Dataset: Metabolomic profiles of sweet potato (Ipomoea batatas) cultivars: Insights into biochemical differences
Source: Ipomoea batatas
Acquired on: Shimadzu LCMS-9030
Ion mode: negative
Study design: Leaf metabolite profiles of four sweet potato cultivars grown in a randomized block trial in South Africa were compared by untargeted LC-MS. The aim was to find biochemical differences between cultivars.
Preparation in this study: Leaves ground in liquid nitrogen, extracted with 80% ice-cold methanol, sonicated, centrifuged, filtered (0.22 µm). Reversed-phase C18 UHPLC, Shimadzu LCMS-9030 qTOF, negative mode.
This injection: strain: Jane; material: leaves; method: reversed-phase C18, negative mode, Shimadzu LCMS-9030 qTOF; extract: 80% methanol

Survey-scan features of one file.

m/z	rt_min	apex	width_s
481.4900	7.57	2.8e3	1
481.6052	7.57	1.6e3	3
482.1392	7.57	1.4e3	7
482.8573	7.57	1.3e3	9
393.1721	7.57	1.1e3	10
482.1671	7.58	1.6e3	1
445.8234	7.58	1.5e3	2
685.2213	7.58	1.2e3	10
482.0904	7.58	1.1e3	2
481.5066	7.58	1.0e3	2
481.9418	7.58	2.6e3	1
555.1904	7.58	2.0e3	2
481.8425	7.58	1.9e3	2
481.5736	7.58	1.7e3	1
446.1439	7.58	1.6e3	1
649.1976	7.58	1.4e3	7
481.7871	7.58	1.3e3	2
136.8914	7.58	1.3e3	11
482.6200	7.58	1.0e3	9
617.2334	7.59	2.5e3	10
555.4489	7.59	1.8e3	4
481.6400	7.59	1.8e3	1
555.2048	7.59	1.5e3	2
482.9203	7.59	1.1e3	2
559.3085	7.59	1.1e3	3
477.2239	7.59	1.0e3	11
564.1812	7.59	1.0e3	6
483.0935	7.59	1.0e3	6
410.2399	7.59	3.3e3	12
481.7354	7.59	2.1e3	4
809.5000	7.59	2.0e3	8
112.9854	7.59	1.2e3	10
446.1617	7.59	1.1e3	4
445.8978	7.59	1.0e3	2
132.9231	7.60	2.0e3	11
481.8119	7.60	1.5e3	1
482.7233	7.60	1.4e3	6
445.7526	7.60	1.3e3	2
445.8690	7.60	1.3e3	1
555.1414	7.60	1.2e3	1
445.4795	7.60	1.1e3	2
479.3154	7.60	1.0e3	13
475.2490	7.60	1.1e3	5
607.2571	7.60	2.7e3	6
327.1832	7.60	2.1e3	11
445.7984	7.60	1.5e3	3
556.4302	7.60	1.2e3	3
134.8943	7.61	3.5e3	8
446.3469	7.61	2.1e3	2
481.9645	7.61	1.7e3	2
555.1707	7.61	1.7e3	3
353.1430	7.61	1.5e3	5
401.1348	7.61	1.2e3	5
495.1519	7.61	1.2e3	4
408.1616	7.61	2.4e3	10
466.1674	7.61	2.2e3	8
481.5186	7.61	1.6e3	3
481.9850	7.61	1.6e3	2
481.7654	7.61	1.4e3	2
446.0841	7.61	1.3e3	4
481.1673	7.62	1.7e3	3
481.7141	7.62	1.7e3	3
661.4001	7.62	1.6e3	7
483.1972	7.62	1.4e3	7
445.8525	7.62	1.1e3	3
616.3815	7.62	1.1e3	7
482.3551	7.62	1.0e3	4
446.3533	7.62	3.3e3	2
619.2476	7.62	1.2e3	7
445.5714	7.62	1.2e3	3
608.2610	7.62	1.2e3	7
481.9126	7.63	1.8e3	5
445.4700	7.63	1.7e3	1
539.2170	7.63	9.9e2	12
811.4995	7.63	9.6e2	12
583.1943	7.63	3.1e3	15
445.3362	7.63	1.3e3	4
783.3591	7.63	1.0e3	4
481.2007	7.63	1.7e3	4
481.6314	7.63	1.7e3	2
482.1909	7.63	1.2e3	2
617.3823	7.63	1.1e3	6
486.2822	7.63	1.0e3	8
494.1072	7.63	9.9e2	6
592.2348	7.64	2.1e3	5
484.4193	7.64	1.1e3	4
453.2828	7.64	3.1e3	9
445.4487	7.64	1.3e3	2
482.7156	7.65	1.4e3	3
481.6636	7.65	1.1e3	3
987.5197	7.65	1.3e3	7
584.1996	7.65	1.2e3	10
445.5408	7.65	1.1e3	2
446.3575	7.66	2.2e3	2
482.3897	7.66	2.9e3	2
965.5379	7.66	1.3e3	6
445.3436	7.66	1.2e3	2
481.1844	7.66	1.0e3	2
481.8416	7.66	1.8e3	1
555.1489	7.66	1.6e3	3
